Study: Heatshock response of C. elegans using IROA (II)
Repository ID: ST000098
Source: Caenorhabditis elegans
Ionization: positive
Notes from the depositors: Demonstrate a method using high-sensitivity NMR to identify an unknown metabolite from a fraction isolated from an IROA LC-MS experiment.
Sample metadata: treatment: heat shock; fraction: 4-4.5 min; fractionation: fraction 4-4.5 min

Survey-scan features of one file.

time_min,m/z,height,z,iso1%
0.03,200.972,7.2e6,-,-
0.03,141.959,2.1e8,1,3
0.03,159.969,1.5e8,1,3
0.03,136.953,7.9e7,1,1
0.03,118.943,7.4e7,1,1
0.03,182.985,6.9e7,1,5
0.03,113.964,4.0e7,1,2
0.03,287.889,1.7e7,-,-
0.03,164.948,1.7e7,-,-
0.03,139.963,1.4e7,-,-
0.03,157.974,9.5e6,-,-
0.03,131.974,7.8e6,-,-
0.03,146.938,7.8e6,-,-
0.03,186.981,7.5e6,-,-
0.03,202.016,6.6e6,-,-
0.03,179.000,6.1e6,-,-
0.03,160.989,6.0e6,-,-
0.04,79.018,1.1e7,-,-
0.07,84.081,6.6e7,-,-
0.11,84.081,6.6e7,1,0
0.17,84.081,6.4e7,-,-
0.17,116.107,7.1e6,-,-
0.18,79.018,1.0e7,-,-
0.22,84.081,6.2e7,-,-
0.29,79.018,1.0e7,-,-
0.30,84.081,6.3e7,-,-
0.36,84.081,6.6e7,-,-
0.40,84.081,6.8e7,-,-
0.45,84.081,7.1e7,-,-
0.49,84.081,7.3e7,-,-
0.54,84.081,7.3e7,-,-
0.57,84.081,7.4e7,-,-
0.60,84.081,6.9e7,-,-
0.65,84.081,7.5e7,1,0
0.68,79.018,1.1e7,-,-
0.71,146.165,4.9e7,-,-
0.71,153.189,3.6e7,-,-
0.71,79.018,2.9e7,-,-
0.71,152.185,1.7e7,-,-
0.71,147.168,1.6e7,-,-
0.71,151.182,6.1e6,-,-
0.72,70.013,1.7e7,-,-
0.72,129.020,1.0e7,1,8
0.73,128.019,7.9e7,1,3
0.73,125.986,6.1e7,1,3
0.73,105.003,4.7e7,1,1
0.73,102.970,4.1e7,1,1
0.73,143.997,3.8e7,1,3
0.73,79.018,3.8e7,-,-
0.73,120.981,2.6e7,1,1
0.73,110.009,2.4e7,1,3
0.73,84.960,2.0e7,1,1
0.73,148.976,1.8e7,1,3
0.73,151.035,1.7e7,1,6
0.73,132.998,1.4e7,1,2
0.73,86.993,1.4e7,1,14
0.73,81.521,1.2e7,-,-
0.73,130.965,1.1e7,1,3
0.73,147.050,1.1e7,1,3
0.73,123.014,9.8e6,-,-
0.73,167.013,8.1e6,1,7
0.73,151.009,7.2e6,1,13
0.73,146.030,6.5e6,1,16
0.73,170.066,6.3e6,1,5
0.73,106.004,6.0e6,1,10
0.74,90.526,3.7e7,-,-
0.74,93.121,1.3e7,-,-
0.74,89.107,1.3e7,-,-
0.74,76.094,8.8e6,-,-
0.74,72.081,7.1e6,-,-
0.74,88.023,6.9e6,-,-
0.76,84.081,6.5e7,-,-
0.77,147.113,1.8e7,-,-
0.77,153.133,1.2e7,-,-
0.77,133.097,7.7e6,1,9
0.78,90.977,1.3e7,-,-
0.78,84.081,4.0e7,-,-
0.80,90.977,2.1e7,1,1
0.80,226.951,1.2e7,1,3
0.80,158.964,8.8e6,-,-
0.80,122.925,3.4e7,1,1
0.80,242.925,2.0e7,1,3
0.80,258.899,1.4e7,1,4
0.80,106.951,1.0e7,-,-
0.80,190.912,7.6e6,1,3
0.80,174.938,7.2e6,1,2
0.80,274.873,6.3e6,1,4
0.81,139.098,1.7e7,1,6
0.82,157.170,1.4e7,1,10
0.83,162.097,8.5e6,-,-
0.84,84.081,6.7e7,-,-
0.84,156.077,1.5e7,-,-
0.84,175.119,1.4e8,-,-
0.84,181.139,8.1e7,-,-
0.84,176.122,4.3e7,1,16
0.84,180.136,3.1e7,-,-
0.84,179.132,1.0e7,-,-
0.85,106.086,3.8e7,1,4
0.85,90.055,2.3e7,-,-
0.85,104.107,2.3e7,-,-
